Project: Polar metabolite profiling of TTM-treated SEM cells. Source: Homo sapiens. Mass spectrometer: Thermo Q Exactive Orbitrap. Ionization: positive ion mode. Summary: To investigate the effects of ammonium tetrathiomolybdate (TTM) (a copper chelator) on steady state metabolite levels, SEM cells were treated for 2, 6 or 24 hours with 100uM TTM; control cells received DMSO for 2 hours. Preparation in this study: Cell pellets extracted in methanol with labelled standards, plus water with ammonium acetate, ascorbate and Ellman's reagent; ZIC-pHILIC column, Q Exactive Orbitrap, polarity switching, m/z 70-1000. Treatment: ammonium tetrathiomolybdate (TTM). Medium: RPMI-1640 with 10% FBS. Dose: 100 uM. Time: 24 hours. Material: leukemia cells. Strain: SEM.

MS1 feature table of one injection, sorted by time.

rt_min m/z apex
1.40 79.841 2.9e5
1.40 92.732 2.3e5
1.40 82.951 2.0e5
1.42 554.177 5.3e5
1.42 650.441 4.1e5
1.42 691.548 4.0e5
1.42 610.185 3.9e5
1.42 786.541 3.7e5
1.42 820.585 3.6e5
1.42 760.528 3.5e5
1.42 704.214 3.4e5
1.42 510.490 3.4e5
1.42 638.573 3.3e5
1.42 512.417 2.8e5
1.42 761.518 2.8e5
1.42 677.559 2.6e5
1.42 545.397 2.6e5
1.42 87.287 2.3e5
1.44 846.669 8.1e5
1.44 764.560 7.4e5
1.44 719.347 4.3e5
1.44 503.339 3.7e5
1.44 526.433 3.3e5
1.44 740.560 3.2e5
1.44 686.203 2.7e5
1.44 886.372 2.2e5
1.46 87.510 8.3e5
1.46 764.525 7.9e5
1.46 742.577 7.7e5
1.46 858.601 7.7e5
1.46 84.284 7.2e5
1.46 81.393 7.2e5
1.46 754.539 6.8e5
1.46 89.843 6.8e5
1.46 561.391 6.6e5
1.46 388.213 6.4e5
1.46 436.343 5.6e5
1.46 868.653 5.3e5
1.46 81.506 5.3e5
1.46 824.618 5.0e5
1.46 842.667 5.0e5
1.46 86.952 4.5e5
1.46 676.456 4.5e5
1.46 89.841 4.4e5
1.46 371.102 4.2e5
1.46 729.593 4.2e5
1.46 738.544 4.1e5
1.46 778.539 4.1e5
1.46 87.174 3.3e5
1.46 87.734 3.3e5
1.46 87.621 3.3e5
1.46 678.508 3.3e5
1.46 125.000 3.1e5
1.46 90.065 3.0e5
1.46 89.619 2.9e5
1.46 714.545 2.9e5
1.46 84.732 2.9e5
1.46 519.334 2.9e5
1.46 380.338 2.8e5
1.46 424.364 2.8e5
1.46 591.405 2.7e5
1.46 823.606 2.5e5
1.46 86.950 2.5e5
1.46 760.222 2.4e5
1.46 712.528 2.2e5
1.46 90.514 2.2e5
1.46 90.176 2.2e5
1.46 78.285 2.2e5
1.46 89.617 2.2e5
1.46 89.952 2.1e5
1.46 82.732 2.1e5
1.46 85.843 2.0e5
1.46 83.617 2.0e5
1.48 702.542 8.3e5
1.48 860.618 8.0e5
1.48 720.553 7.4e5
1.48 690.543 6.8e5
1.48 78.175 6.8e5
1.48 692.559 6.6e5
1.48 87.735 6.6e5
1.48 90.066 6.4e5
1.48 728.560 6.2e5
1.48 702.568 5.7e5
1.48 577.386 5.6e5
1.48 369.352 5.2e5
1.48 554.289 5.2e5
1.48 84.397 5.0e5
1.48 678.472 4.3e5
1.48 78.173 4.1e5
1.48 811.671 3.9e5
1.48 82.956 3.6e5
1.48 756.588 3.3e5
1.48 81.505 3.2e5
1.48 408.370 3.1e5
1.48 336.312 3.0e5
1.48 90.290 2.9e5
1.48 741.528 2.8e5
1.48 78.286 2.8e5
1.48 681.485 2.7e5
1.48 690.509 2.5e5
1.48 82.952 2.2e5
1.50 780.591 7.5e5
1.50 393.188 4.1e5
1.50 438.380 3.8e5
1.50 443.306 3.8e5
1.50 664.530 3.8e5
1.50 824.653 3.7e5
1.50 826.635 3.2e5
1.50 466.177 3.2e5
1.50 468.391 3.1e5
1.50 570.459 3.0e5
1.50 168.139 2.5e5
1.50 733.589 2.4e5
1.50 662.573 2.3e5
1.50 79.840 2.1e5
1.51 508.305 6.2e5
1.51 343.155 6.1e5
1.51 502.043 5.9e5
1.51 760.659 3.8e5
1.51 593.381 2.5e5
1.51 779.543 2.4e5
1.53 550.352 6.8e5
1.53 532.306 6.6e5
1.53 105.034 5.8e5
1.53 689.560 5.7e5
1.53 429.290 5.6e5
1.53 572.337 5.1e5
1.53 458.309 4.2e5
1.53 312.327 2.8e5
1.53 309.291 2.7e5
1.53 339.290 2.3e5
1.53 463.365 2.1e5
1.55 415.275 3.0e5
1.55 313.144 2.8e5
1.55 374.180 2.3e5
1.55 291.254 2.0e5
1.55 387.194 2.0e5
1.55 802.669 1.9e5
1.57 352.161 8.5e5
1.57 253.180 7.4e5
1.57 793.558 6.1e5
1.57 411.287 4.8e5
1.57 401.208 4.6e5
1.57 556.305 4.2e5
1.57 445.247 4.0e5
1.57 337.322 3.5e5
1.57 378.267 3.4e5
1.57 275.113 3.1e5
1.57 415.213 2.9e5
1.57 207.175 2.9e5
1.57 82.956 2.8e5
1.57 353.233 2.6e5
1.57 446.994 2.5e5
1.57 785.655 2.4e5
1.57 803.637 2.3e5
1.57 763.533 2.3e5
1.57 143.107 2.2e5
1.57 700.528 2.0e5
1.57 810.681 1.8e5
1.59 502.294 7.5e5
1.59 356.244 6.6e5
1.59 395.293 6.6e5
1.59 327.009 5.9e5
1.59 676.549 5.1e5
1.59 528.274 4.4e5
1.59 87.622 4.2e5
1.59 293.197 3.6e5
1.59 466.330 3.2e5
1.59 522.322 3.2e5
1.59 269.212 2.6e5
1.59 526.295 2.4e5
1.59 197.118 2.3e5
1.59 452.396 1.8e5
1.59 509.308 1.8e5
1.61 369.239 5.9e5
1.61 153.091 4.4e5
1.61 473.266 4.2e5
1.61 470.070 3.8e5
1.61 125.096 3.7e5
1.61 482.326 3.0e5
1.61 183.138 2.3e5
1.63 195.102 7.0e5
1.63 480.310 4.3e5
1.63 286.202 3.4e5
1.63 358.369 3.2e5
1.63 209.154 3.1e5
1.63 229.200 3.0e5
1.63 314.233 2.5e5
1.63 155.107 2.5e5
1.63 260.165 2.5e5
1.63 630.620 2.4e5
1.63 283.154 2.4e5
1.63 225.149 2.2e5
1.63 368.265 2.0e5
1.65 239.128 7.5e5
1.65 205.159 5.5e5
1.65 649.634 5.3e5
1.65 384.296 3.5e5
1.65 123.081 3.0e5
1.65 367.133 2.9e5
1.65 167.107 2.9e5
1.65 717.593 2.8e5
1.65 284.186 2.7e5
1.65 211.170 2.3e5
1.65 542.122 2.1e5
1.67 237.149 7.3e5
1.67 327.228 4.9e5
1.67 243.183 4.9e5
1.67 253.144 4.0e5
1.67 330.228 2.9e5
1.67 326.254 2.9e5
1.67 181.086 2.9e5
1.67 279.181 2.7e5
1.67 109.102 2.7e5
1.67 255.160 2.4e5
1.67 249.149 2.3e5
1.67 774.544 1.7e5
1.69 266.176 7.4e5
1.69 267.160 7.4e5
1.69 181.123 4.3e5
1.69 316.212 3.5e5
1.69 269.139 2.6e5
1.69 494.326 2.5e5
1.69 564.360 2.4e5
1.69 608.391 2.3e5
1.69 359.218 1.6e5
1.71 239.165 3.0e5
1.71 192.139 2.2e5
1.71 482.362 1.8e5
1.73 814.689 7.4e5
1.73 295.212 4.3e5
1.73 207.160 3.0e5
1.73 185.165 2.2e5
1.73 383.219 1.7e5
1.73 908.618 1.6e5
1.74 755.579 7.7e5
1.74 285.170 5.9e5
1.74 296.132 4.9e5
1.74 211.181 4.4e5
1.74 281.140 3.5e5
1.74 760.658 3.3e5
1.74 520.335 2.9e5
1.74 193.003 2.6e5
1.74 101.060 2.4e5
1.74 114.038 2.3e5
1.74 346.223 2.2e5
1.74 620.599 2.0e5
1.74 78.286 2.0e5
1.74 526.433 2.0e5
1.74 816.577 1.9e5
1.74 310.223 1.8e5
1.74 533.352 1.7e5
1.74 408.369 1.7e5
1.74 733.592 1.6e5
1.76 343.223 4.2e5
1.76 476.308 4.0e5
1.76 207.125 2.9e5
1.76 500.279 1.6e5
1.78 354.286 2.0e5
1.78 213.149 1.7e5
1.80 432.281 4.3e5
1.80 309.127 4.1e5
1.80 815.696 3.7e5
1.80 286.249 2.9e5
1.80 973.740 1.3e5
1.82 244.191 8.1e5
1.82 302.244 3.6e5
1.82 269.186 2.4e5
1.82 208.170 2.3e5
1.82 367.180 1.8e5
1.84 388.255 5.7e5
1.84 237.170 4.6e5
1.84 250.063 2.0e5
1.86 707.598 1.6e5
1.86 864.578 1.4e5
1.88 431.386 1.6e5
1.88 240.233 1.5e5
1.90 344.228 6.2e5
1.90 300.290 2.1e5
1.90 774.544 1.7e5
1.90 277.201 1.6e5
1.90 740.561 1.3e5
1.96 343.296 5.0e5
1.96 378.988 2.3e5
1.96 470.070 2.2e5
1.96 254.176 1.3e5
1.96 512.417 1.3e5
1.98 473.085 1.6e5
1.99 154.991 2.3e5
1.99 181.170 1.9e5
2.03 95.061 1.6e5
2.03 274.275 1.6e5
2.03 865.581 1.0e5
2.05 114.111 1.4e5
2.07 225.197 1.8e5
2.07 156.991 1.0e5
2.09 91.053 1.8e5
2.11 284.198 3.0e5
2.11 428.277 2.2e5
2.11 212.165 1.9e5
2.11 289.249 1.6e5
2.11 436.343 1.5e5
2.13 193.144 2.5e5
2.13 236.048 1.9e5
2.13 330.125 1.6e5
2.13 237.160 1.5e5
2.13 676.549 1.4e5
2.13 364.343 1.2e5
2.15 300.202 5.6e5
2.15 135.102 3.1e5
2.15 230.140 2.8e5
2.15 193.134 2.4e5
2.15 310.250 2.4e5
2.15 267.171 1.7e5
2.15 427.097 1.6e5
2.15 570.459 1.5e5
2.15 266.223 1.5e5
2.15 354.286 1.4e5
2.15 212.129 1.4e5
2.15 112.087 1.3e5
2.15 365.208 1.0e5
2.15 214.181 9.8e4
2.17 445.053 4.4e5
2.17 251.176 3.7e5
2.17 283.176 3.6e5
2.17 503.107 2.5e5
2.17 408.370 1.4e5
2.17 226.160 1.3e5
2.17 760.658 1.3e5
2.17 119.090 1.2e5
2.19 707.687 1.8e5
2.21 222.032 4.8e5
2.23 256.176 4.2e5
2.23 302.197 3.8e5
2.23 224.029 1.4e5
2.23 810.683 1.1e5
2.23 369.239 1.1e5
2.23 322.296 1.1e5
2.23 98.097 9.3e4
2.25 85.076 3.1e5
2.25 240.143 1.2e5
2.25 415.213 1.1e5
2.25 749.585 1.0e5
2.26 167.107 1.8e5
2.26 365.010 1.7e5
2.26 171.186 1.6e5
2.26 198.113 1.5e5
2.26 802.670 1.3e5
2.26 142.123 1.2e5
2.26 254.176 1.0e5
2.28 706.683 3.6e5
2.28 174.149 2.6e5
2.28 367.007 1.3e5
2.28 194.085 1.2e5
2.28 287.234 1.1e5
2.28 156.991 1.1e5
2.30 475.014 1.2e5
2.32 125.108 1.8e5
2.32 202.054 1.7e5
2.32 154.123 1.2e5
2.32 96.081 1.1e5
2.34 183.150 2.2e5
2.34 388.395 2.1e5
2.34 137.060 1.4e5
2.34 128.144 1.3e5
2.34 192.175 1.2e5
2.36 362.370 3.5e5
2.36 240.181 3.4e5
2.36 133.086 1.5e5
2.36 210.101 1.5e5
2.38 212.150 2.8e5
2.38 368.426 2.6e5
2.38 177.113 1.9e5
2.38 241.155 1.9e5
2.38 247.167 1.4e5
2.38 400.245 1.3e5
2.38 446.994 1.2e5
2.38 368.265 1.1e5
2.38 205.159 1.1e5
2.38 214.144 1.1e5
2.38 708.513 1.0e5
2.40 331.003 1.1e5
2.42 182.082 5.9e5
2.42 124.076 3.3e5
2.42 152.107 1.6e5
2.42 180.102 1.5e5
2.42 301.119 1.4e5
2.42 378.988 1.4e5
2.42 174.113 1.1e5
2.42 250.064 1.0e5
2.42 214.181 1.0e5
2.42 244.082 9.9e4
2.42 122.060 9.4e4
2.44 568.993 3.0e5
2.44 468.976 1.7e5
2.44 250.052 1.6e5
2.44 437.049 1.2e5
2.46 182.045 3.8e5
2.46 169.134 3.7e5
2.46 208.017 2.4e5
